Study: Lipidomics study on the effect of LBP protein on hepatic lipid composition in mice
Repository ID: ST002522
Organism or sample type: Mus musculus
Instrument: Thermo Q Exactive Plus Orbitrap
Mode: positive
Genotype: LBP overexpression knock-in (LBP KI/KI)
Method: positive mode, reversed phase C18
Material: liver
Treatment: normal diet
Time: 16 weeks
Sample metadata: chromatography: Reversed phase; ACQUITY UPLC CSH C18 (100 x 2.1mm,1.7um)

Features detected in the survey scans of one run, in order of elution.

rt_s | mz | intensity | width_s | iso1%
1252 | 810.605 | 8.7e5 | 8 | 49
1252 | 877.732 | 7.6e5 | 4 | -
1252 | 853.734 | 7.1e5 | 4 | -
1252 | 907.776 | 6.0e5 | 4 | -
1252 | 871.719 | 5.4e5 | 13 | 66
1252 | 905.762 | 5.0e5 | 4 | 71
1252 | 780.557 | 4.8e5 | 8 | -
1252 | 756.558 | 4.7e5 | 10 | -
1252 | 734.574 | 3.4e5 | 11 | -
1252 | 732.558 | 3.2e5 | 10 | -
1252 | 834.605 | 3.0e5 | 8 | -
1252 | 764.527 | 2.8e5 | 7 | -
1252 | 768.558 | 2.7e5 | 10 | -
1252 | 922.791 | 2.7e5 | 4 | -
1252 | 627.540 | 1.7e5 | 7 | -
1252 | 520.512 | 1.7e5 | 7 | -
1252 | 664.462 | 9.2e4 | 15 | -
1255 | 502.843 | 1.2e5 | 48 | -
1264 | 434.855 | 2.2e5 | 69 | -
1278 | 876.807 | 2.1e5 | 6 | -
1278 | 874.791 | 1.5e5 | 7 | -
1363 | 758.574 | 1.2e5 | 4 | -
1363 | 760.588 | 9.8e4 | 18 | -
1383 | 758.574 | 2.9e5 | 8 | -
1383 | 760.588 | 1.6e5 | 10 | -
1419 | 513.845 | 1.4e5 | 6 | -
1419 | 573.904 | 1.3e5 | 7 | -
1419 | 490.820 | 9.6e4 | 6 | -
1421 | 876.805 | 2.8e5 | 6 | 53
1421 | 758.573 | 2.2e5 | 4 | -
1421 | 874.790 | 2.1e5 | 7 | -
1421 | 852.805 | 1.7e5 | 6 | 53
